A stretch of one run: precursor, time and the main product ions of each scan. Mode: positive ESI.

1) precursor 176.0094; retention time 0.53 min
(95.009 999)
(104.014 833)
(116.007 525)
(86.004 419)
(146.006 202)
(125.012 171)
(95.999 154)
(109.988 109)
(97.007 99)
(87.940 83)
(79.006 73)
(86.993 60)
(77.986 55)
(87.084 51)
(76.998 47)
(106.998 47)
(95.109 45)
(109.144 43)
(108.011 42)
(116.994 38)
(118.992 37)
(104.113 20)

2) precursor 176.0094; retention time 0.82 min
(95.009 999)
(104.015 436)
(125.010 244)
(116.006 122)
(96.004 89)
(86.006 68)
(146.009 44)
(120.962 40)
(138.035 38)
(95.090 29)
(117.005 29)
(87.003 29)
(109.864 28)
(105.015 28)
(86.989 26)
(127.041 25)
(120.001 23)
(96.047 22)
(159.004 21)
(152.928 21)
(138.974 20)
(97.002 19)
(108.994 18)
(171.001 17)
(129.008 16)
(154.966 15)
(87.997 14)

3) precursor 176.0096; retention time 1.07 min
(104.014 999)
(95.008 754)
(86.004 388)
(116.004 378)
(125.011 229)
(96.006 218)
(86.993 131)
(146.009 88)
(97.997 74)
(87.990 45)
(117.998 45)
(94.974 44)
(77.975 42)
(137.006 41)
(105.013 39)
(107.993 37)
(137.149 37)
(80.023 35)
(145.975 35)
(95.033 34)
(87.872 16)
(94.023 16)
(96.938 15)

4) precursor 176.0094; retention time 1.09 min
(95.009 999)
(104.015 530)
(116.006 328)
(86.004 245)
(125.012 174)
(86.995 95)
(95.998 76)
(107.002 75)
(119.989 52)
(95.031 42)
(107.997 40)
(146.000 39)
(117.999 35)
(76.997 34)
(83.004 32)
(155.008 30)
(137.001 27)
(97.093 25)
(102.954 23)
(79.022 20)
(100.866 18)
(119.918 18)
(118.095 11)

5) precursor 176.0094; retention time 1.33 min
(95.009 999)
(104.015 852)
(116.005 196)
(86.002 147)
(146.009 136)
(96.000 134)
(125.009 131)
(99.006 41)
(77.988 37)
(76.998 35)
(130.062 33)
(95.131 32)
(162.049 31)
(136.956 29)
(88.937 28)
(115.024 27)
(116.090 27)
(152.987 18)
(163.814 17)

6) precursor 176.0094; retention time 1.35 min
(95.008 999)
(104.013 689)
(86.004 269)
(125.013 151)
(95.998 131)
(116.006 84)
(110.999 55)
(106.012 53)
(86.991 48)
(109.989 38)
(78.978 35)
(96.998 33)
(118.989 32)
(137.003 31)
(76.997 29)
(117.005 28)
(102.952 20)
(127.171 18)
(98.019 18)
(117.998 17)
(146.009 17)

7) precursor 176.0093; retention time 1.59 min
(95.009 999)
(104.014 523)
(116.006 298)
(86.994 235)
(96.003 110)
(125.011 107)
(86.003 75)
(77.044 60)
(146.007 57)
(137.005 47)
(108.015 36)
(86.019 35)
(99.004 35)
(117.996 32)
(107.992 30)
(107.001 25)
(118.945 21)
(156.989 21)
(120.967 18)
(173.956 18)
(79.024 13)

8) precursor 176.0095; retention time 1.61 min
(95.010 999)
(104.014 696)
(116.007 270)
(86.004 260)
(96.002 257)
(86.992 165)
(103.993 100)
(125.011 76)
(146.007 70)
(155.014 69)
(113.021 67)
(96.996 47)
(117.983 40)
(77.991 40)
(106.996 40)
(118.028 37)
(86.095 37)
(86.976 35)
(120.963 33)
(95.955 30)
(110.014 25)
(86.043 22)
(154.137 16)
(96.075 15)
(95.106 14)
(89.102 12)

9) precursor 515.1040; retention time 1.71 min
(291.052 999)
(289.035 980)
(317.028 561)
(335.041 334)
(233.045 309)
(273.037 243)
(217.049 213)
(261.033 213)
(290.039 191)
(205.050 105)
(274.044 99)
(245.045 93)
(247.022 87)
(85.026 84)
(263.055 82)
(235.060 75)
(353.050 68)
(231.023 48)
(400.712 48)
(262.041 47)
(300.058 45)
(243.028 42)
(221.042 40)
(234.035 36)
(249.030 33)
(147.026 33)
(292.050 31)
(119.014 30)
(128.041 29)
(232.038 29)
(246.047 28)
(307.013 27)
(318.028 27)
(109.028 27)
(153.018 27)
(163.034 27)

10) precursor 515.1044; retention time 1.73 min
(289.034 999)
(291.049 910)
(317.028 562)
(335.040 423)
(233.045 305)
(261.040 206)
(273.036 188)
(205.049 159)
(245.042 92)
(292.055 88)
(234.052 74)
(97.030 71)
(208.033 68)
(206.053 64)
(235.060 61)
(217.047 61)
(121.027 57)
(231.028 53)
(218.050 51)
(290.033 50)
(264.062 49)
(161.066 46)
(334.996 40)
(221.041 40)
(437.015 35)
(215.032 34)
(173.052 32)
(105.027 32)
(101.023 31)
(152.993 30)
(302.975 30)
(353.062 29)
(176.045 28)
(243.027 27)
(203.035 27)
(247.022 27)

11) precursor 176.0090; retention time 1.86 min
(95.010 999)
(104.013 584)
(86.004 274)
(116.006 239)
(86.993 136)
(96.001 115)
(146.006 80)
(125.011 77)
(99.006 64)
(109.986 58)
(76.996 48)
(85.985 42)
(101.931 41)
(120.964 41)
(156.986 33)
(96.998 32)
(108.012 31)
(92.980 30)
(118.992 28)
(106.999 26)
(134.975 26)
(98.984 26)
(77.989 25)
(116.996 23)
(118.000 22)
(79.022 21)
(87.996 19)
(104.135 11)

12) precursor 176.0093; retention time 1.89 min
(95.009 999)
(104.014 704)
(95.999 171)
(86.001 153)
(125.009 140)
(116.006 139)
(86.994 122)
(146.004 107)
(118.000 55)
(138.971 48)
(107.991 40)
(136.941 39)
(76.994 38)
(108.012 33)
(94.988 31)
(118.030 30)
(79.020 29)
(95.084 26)
(102.953 26)
(77.986 26)
(107.002 23)
(101.046 22)
(110.987 21)
(147.003 20)
(132.081 17)
(96.037 12)
(80.010 11)

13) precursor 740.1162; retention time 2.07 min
(319.044 999)
(411.022 928)
(500.071 596)
(393.011 430)
(419.045 390)
(537.050 228)
(693.037 218)
(320.047 206)
(500.574 162)
(519.050 133)
(412.029 92)
(394.017 90)
(420.044 90)
(341.055 84)
(500.014 76)
(145.049 66)
(97.030 59)
(317.953 56)
(273.037 53)
(99.044 50)
(500.439 49)
(167.030 48)
(434.985 48)
(693.999 45)
(420.014 42)
(435.016 42)
(333.019 40)
(245.040 38)
(85.025 35)
(428.044 34)
(459.027 34)
(477.038 34)
(436.024 34)
(416.040 33)
(501.079 32)
(438.014 32)

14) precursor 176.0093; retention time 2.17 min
(95.008 999)
(104.015 604)
(86.004 214)
(116.007 145)
(96.010 103)
(125.012 58)
(86.994 55)
(109.989 38)
(108.008 38)
(115.986 31)
(76.996 29)
(134.984 29)
(107.990 23)
(156.978 23)
(87.928 22)
(99.003 22)
(92.024 18)

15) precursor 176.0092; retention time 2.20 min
(95.010 999)
(104.013 658)
(116.004 524)
(105.013 263)
(95.998 186)
(86.994 172)
(86.004 148)
(146.005 108)
(102.053 86)
(96.065 85)
(137.164 76)
(118.997 75)
(117.997 59)
(125.011 57)
(123.153 56)
(91.054 49)
(108.008 49)

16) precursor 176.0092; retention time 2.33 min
(95.010 999)
(104.015 694)
(86.003 207)
(116.005 118)
(146.008 103)
(125.012 95)
(96.005 89)
(86.993 67)
(108.010 45)
(94.968 38)
(109.990 33)
(116.108 29)
(156.986 28)
(106.009 27)
(126.010 25)
(69.988 24)
(97.008 24)
(78.012 23)
(94.869 23)
(100.981 23)
(89.002 22)
(161.118 22)
(89.049 21)
(118.000 20)
(107.000 19)
(97.994 19)
(108.993 19)
(119.923 19)
(96.854 18)
(105.004 18)
(138.977 18)
(79.022 17)
(76.999 16)
(105.106 13)
(125.850 10)

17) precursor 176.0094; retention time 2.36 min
(95.009 999)
(104.013 652)
(86.004 215)
(95.998 117)
(86.992 92)
(116.008 90)
(146.010 66)
(105.018 38)
(125.011 38)
(106.016 37)
(108.011 36)
(88.000 35)
(106.998 34)
(95.976 34)
(85.983 32)
(156.982 30)
(69.986 29)
(87.986 29)
(170.997 25)
(118.992 24)
(110.998 23)
(127.015 19)

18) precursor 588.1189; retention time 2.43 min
(285.076 999)
(446.086 969)
(313.054 682)
(363.038 308)
(322.058 278)
(286.081 195)
(287.081 160)
(284.068 151)
(377.053 143)
(315.051 127)
(345.029 120)
(283.055 103)
(307.035 97)
(447.092 95)
(270.052 78)
(238.063 68)
(359.026 64)
(169.075 64)
(322.009 64)
(255.066 59)
(362.039 58)
(185.059 56)
(314.061 55)
(334.040 52)
(323.025 48)
(247.152 48)
(364.046 47)
(299.100 45)
(323.722 43)
(272.051 43)
(306.041 42)
(344.016 42)
(266.060 39)
(313.213 38)
(254.125 37)
(298.234 34)

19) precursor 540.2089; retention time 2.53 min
(107.048 999)
(79.021 339)
(97.028 130)
(147.082 81)
(145.051 80)
(85.030 73)
(165.090 65)
(149.061 63)
(108.050 62)
(123.117 61)
(223.071 52)
(340.079 52)
(73.028 47)
(133.054 46)
(197.101 45)
(169.121 42)
(151.110 41)
(145.073 37)
(87.046 36)
(71.050 35)
(205.043 35)
(115.037 35)
(75.030 35)
(486.393 35)
(80.029 34)
(237.154 33)
(390.195 32)
(278.128 31)
(213.079 29)
(107.084 28)
(121.106 28)
(143.088 28)
(259.092 28)
(135.115 26)
(363.058 26)
(131.043 26)

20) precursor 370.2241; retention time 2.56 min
(105.071 999)
(109.062 865)
(107.083 391)
(79.053 324)
(125.094 256)
(81.071 214)
(181.099 195)
(107.052 188)
(135.081 185)
(70.036 173)
(146.069 150)
(149.097 146)
(137.062 140)
(82.076 135)
(122.035 131)
(207.066 129)
(190.163 128)
(173.137 125)
(91.053 123)
(169.126 118)
(319.204 113)
(143.071 111)
(163.112 106)
(121.102 102)
(167.106 101)
(191.071 98)
(147.112 97)
(229.199 97)
(291.204 96)
(123.046 95)
(197.085 95)
(108.090 93)
(273.192 92)
(109.101 88)
(271.174 88)
(184.102 87)

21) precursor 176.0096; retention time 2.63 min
(104.016 999)
(95.011 894)
(116.005 466)
(86.003 365)
(125.011 161)
(146.007 111)
(109.986 103)
(110.997 91)
(86.995 82)
(77.991 81)
(96.010 81)
(97.004 79)
(94.953 78)
(124.847 65)
(99.003 56)
(149.060 47)
(117.997 46)
(104.097 45)
(117.002 43)
(111.126 33)
(86.104 31)

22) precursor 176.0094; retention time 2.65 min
(104.015 999)
(95.010 854)
(86.003 453)
(116.007 380)
(125.010 130)
(86.994 124)
(96.000 123)
(116.097 92)
(76.998 73)
(97.002 65)
(109.987 62)
(137.006 59)
(86.950 50)
(92.871 46)
(99.990 41)
(116.889 39)
(117.995 38)
(116.047 34)
(81.017 28)
(119.999 23)
(98.965 17)

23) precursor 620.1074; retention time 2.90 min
(301.069 999)
(286.049 610)
(393.050 282)
(378.027 172)
(302.073 147)
(285.043 145)
(375.043 129)
(394.054 95)
(350.032 76)
(361.197 63)
(258.047 60)
(360.017 50)
(283.057 50)
(287.056 50)
(135.082 41)
(95.085 38)
(379.017 35)
(301.184 33)
(393.006 32)
(132.048 31)
(355.126 31)
(531.922 30)
(295.112 29)
(331.182 29)
(121.068 29)
(171.118 27)
(342.158 26)
(283.204 26)
(359.190 25)
(317.102 25)
(294.148 24)
(315.086 24)
(290.144 24)
(271.055 23)
(319.220 23)
(303.012 22)

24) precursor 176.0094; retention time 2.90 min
(95.010 999)
(104.013 595)
(116.005 444)
(125.010 353)
(86.003 247)
(86.993 202)
(95.999 132)
(78.992 113)
(76.999 72)
(109.984 62)
(114.023 59)
(96.029 51)
(118.000 43)
(146.008 40)
(99.076 39)
(95.895 37)
(106.998 36)
(118.993 34)
(170.999 30)
(77.985 20)

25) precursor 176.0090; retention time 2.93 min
(95.009 999)
(104.015 654)
(116.007 325)
(96.000 233)
(86.003 228)
(146.008 182)
(125.010 125)
(86.996 73)
(107.000 60)
(97.995 48)
(109.992 38)
(77.000 33)
(95.031 33)
(86.047 31)
(137.001 31)
(107.990 30)
(99.005 26)
(103.994 26)
(105.013 26)
(118.991 25)
(86.089 24)
(78.887 23)
(105.937 21)
(103.973 19)
(134.975 16)
(117.079 13)
(112.125 12)
(123.840 11)

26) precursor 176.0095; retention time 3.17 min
(95.009 999)
(104.015 794)
(116.005 184)
(86.006 137)
(95.999 106)
(146.008 89)
(86.995 63)
(125.011 60)
(108.996 44)
(107.999 37)
(103.988 35)
(105.018 32)
(79.025 32)
(77.991 31)
(129.009 30)
(86.112 30)
(87.114 29)
(124.877 24)
(99.005 23)
(76.998 23)
(118.001 23)
(102.953 23)
(106.986 22)
(87.928 18)
(118.948 18)
(154.967 17)
(98.916 16)
(97.001 15)
(98.074 14)
(89.118 13)
(87.910 12)

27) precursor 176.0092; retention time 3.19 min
(95.010 999)
(104.015 601)
(86.004 134)
(95.998 95)
(125.012 76)
(86.992 69)
(116.006 52)
(77.000 49)
(79.021 45)
(105.013 43)
(147.009 26)
(146.003 24)
(103.961 23)
(116.996 23)
(87.994 19)
(69.991 17)
(77.987 17)
(95.097 16)
(74.937 15)
(118.950 14)
(134.022 14)
(85.875 12)
(97.864 12)
(117.088 12)
(88.073 12)
(103.002 11)
(97.005 11)
(138.973 11)

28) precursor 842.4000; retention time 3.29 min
(296.126 999)
(297.128 166)
(288.160 117)
(274.142 68)
(289.157 50)
(136.116 40)
(123.121 32)
(314.135 31)
(569.267 29)
(211.094 29)
(173.046 28)
(293.097 26)
(418.134 26)
(477.748 26)
(208.069 25)
(561.726 23)
(257.111 23)
(341.132 23)
(549.268 22)
(142.078 22)
(303.117 21)
(307.105 21)
(249.040 21)
(798.384 21)
(132.083 21)
(375.212 21)
(495.172 21)
(219.137 21)
(304.084 21)
(639.310 20)
(173.000 20)
(287.228 19)
(346.689 19)
(377.230 19)
(315.040 18)
(500.286 18)

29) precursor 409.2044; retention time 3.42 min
(203.144 999)
(119.085 440)
(331.182 344)
(295.168 289)
(159.118 272)
(313.176 266)
(147.079 262)
(243.100 203)
(267.175 177)
(215.114 162)
(129.070 154)
(239.101 149)
(175.144 149)
(237.130 148)
(198.083 129)
(83.082 124)
(79.021 118)
(211.054 118)
(142.079 112)
(191.111 105)
(123.074 102)
(109.061 100)
(170.107 96)
(272.173 94)
(183.108 92)
(187.112 92)
(255.142 92)
(288.158 91)
(331.150 90)
(148.087 89)
(185.130 87)
(195.113 87)
(185.090 87)
(271.134 85)
(231.103 83)
(186.139 83)

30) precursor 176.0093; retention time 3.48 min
(95.009 999)
(104.014 498)
(86.003 286)
(95.999 168)
(116.005 118)
(86.993 81)
(125.008 51)
(113.021 47)
(109.988 37)
(77.992 35)
(95.068 30)
(102.952 29)
(105.011 29)
(146.010 26)
(104.125 26)
(136.997 25)
(129.006 23)
(116.991 22)
(118.000 22)
(147.010 20)
(79.025 17)
(108.992 17)
(107.001 15)
(120.008 14)
(118.923 12)
(78.019 12)
(87.930 11)
(96.884 11)

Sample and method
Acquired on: Maxis II HD Bruker q-TOF
Run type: standard
Project: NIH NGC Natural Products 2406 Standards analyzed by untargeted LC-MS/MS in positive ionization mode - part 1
